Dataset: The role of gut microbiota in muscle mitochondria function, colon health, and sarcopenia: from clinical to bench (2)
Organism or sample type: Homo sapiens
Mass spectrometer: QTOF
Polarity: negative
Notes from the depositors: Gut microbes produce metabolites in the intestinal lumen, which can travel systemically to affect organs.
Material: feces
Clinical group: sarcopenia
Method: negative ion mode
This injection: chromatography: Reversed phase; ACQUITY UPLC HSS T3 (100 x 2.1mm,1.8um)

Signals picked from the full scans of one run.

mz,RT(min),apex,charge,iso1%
155.107,5.16,3.1e2,-,-
201.834,5.17,1.0e3,-,-
447.204,5.17,8.7e2,-,-
256.822,5.18,4.9e2,-,-
173.013,5.18,3.2e2,-,-
503.336,5.18,4.0e2,-,-
224.061,5.19,4.8e2,-,-
491.284,5.19,3.3e2,-,-
192.958,5.20,9.5e2,-,-
213.092,5.20,5.7e2,-,-
184.878,5.20,3.7e2,-,-
393.193,5.20,3.3e2,-,-
255.121,5.21,2.9e2,-,-
243.160,5.22,4.9e2,-,-
385.169,5.23,7.5e2,-,-
405.263,5.23,6.1e2,-,-
297.983,5.23,5.4e2,-,-
78.960,5.23,3.2e2,-,-
245.895,5.23,3.9e2,-,-
435.133,5.24,8.4e2,-,-
429.195,5.24,4.1e2,-,-
203.886,5.24,2.7e2,-,-
129.092,5.25,4.7e2,-,-
215.129,5.25,3.2e2,-,-
218.007,5.25,3.1e2,-,-
213.112,5.26,4.5e2,-,-
162.806,5.27,3.4e2,-,-
443.256,5.28,7.8e2,-,-
168.030,5.28,6.8e2,-,-
445.189,5.28,6.4e2,-,-
381.227,5.28,3.8e2,-,-
253.827,5.29,3.8e2,-,-
254.948,5.29,2.7e2,-,-
185.035,5.30,1.1e3,-,-
220.846,5.30,6.1e2,-,-
269.952,5.30,3.6e2,-,-
277.141,5.31,1.1e3,-,-
373.186,5.31,7.9e2,-,-
289.915,5.31,7.6e2,-,-
287.918,5.31,7.3e2,-,-
269.088,5.31,6.3e2,-,-
356.102,5.31,5.3e2,-,-
291.014,5.31,4.5e2,-,-
263.995,5.31,3.5e2,-,-
347.928,5.32,3.4e2,-,-
583.294,5.32,3.3e2,-,-
981.017,5.32,3.2e2,-,-
375.112,5.33,6.9e2,-,-
421.258,5.33,5.8e2,-,-
393.194,5.33,3.8e2,-,-
299.126,5.33,8.3e2,-,-
110.984,5.33,2.9e2,-,-
313.165,5.34,6.1e2,-,-
258.819,5.34,4.8e2,-,-
103.977,5.34,4.3e2,-,-
397.096,5.35,9.2e2,-,-
400.070,5.35,7.2e2,-,-
331.139,5.35,5.3e2,-,-
283.005,5.35,5.3e2,-,-
312.998,5.35,4.8e2,-,-
209.016,5.35,4.7e2,-,-
285.035,5.35,4.6e2,-,-
291.936,5.35,4.6e2,-,-
369.912,5.35,4.5e2,-,-
293.932,5.35,3.0e2,-,-
197.963,5.35,3.0e2,-,-
475.232,5.36,8.7e2,-,-
269.009,5.36,7.9e2,-,-
181.123,5.36,6.1e2,-,-
313.896,5.36,5.8e2,-,-
105.071,5.36,5.7e2,-,-
285.980,5.36,4.2e2,-,-
225.112,5.37,5.3e2,-,-
119.947,5.37,4.9e2,-,-
329.030,5.37,4.9e2,-,-
547.327,5.37,4.5e2,-,-
517.315,5.37,4.4e2,-,-
268.953,5.37,3.7e2,-,-
445.189,5.37,7.3e2,-,-
583.300,5.37,4.5e2,-,-
514.891,5.37,4.1e2,-,-
381.227,5.37,3.5e2,-,-
257.082,5.38,1.0e3,-,-
213.092,5.39,5.8e2,-,-
451.127,5.40,3.5e2,-,-
158.847,5.41,4.8e2,-,-
343.212,5.42,7.8e2,-,-
184.878,5.42,2.8e2,-,-
407.279,5.43,3.3e2,-,-
201.802,5.46,1.1e3,-,-
571.293,5.46,3.7e2,-,-
245.895,5.46,3.7e2,-,-
198.808,5.46,3.1e2,-,-
738.296,5.47,8.6e2,1,43
429.193,5.47,3.5e2,-,-
379.211,5.47,3.2e2,-,-
261.169,5.49,3.1e2,-,-
118.920,5.49,3.1e2,-,-
248.129,5.50,5.5e2,-,-
201.148,5.50,2.9e2,-,-
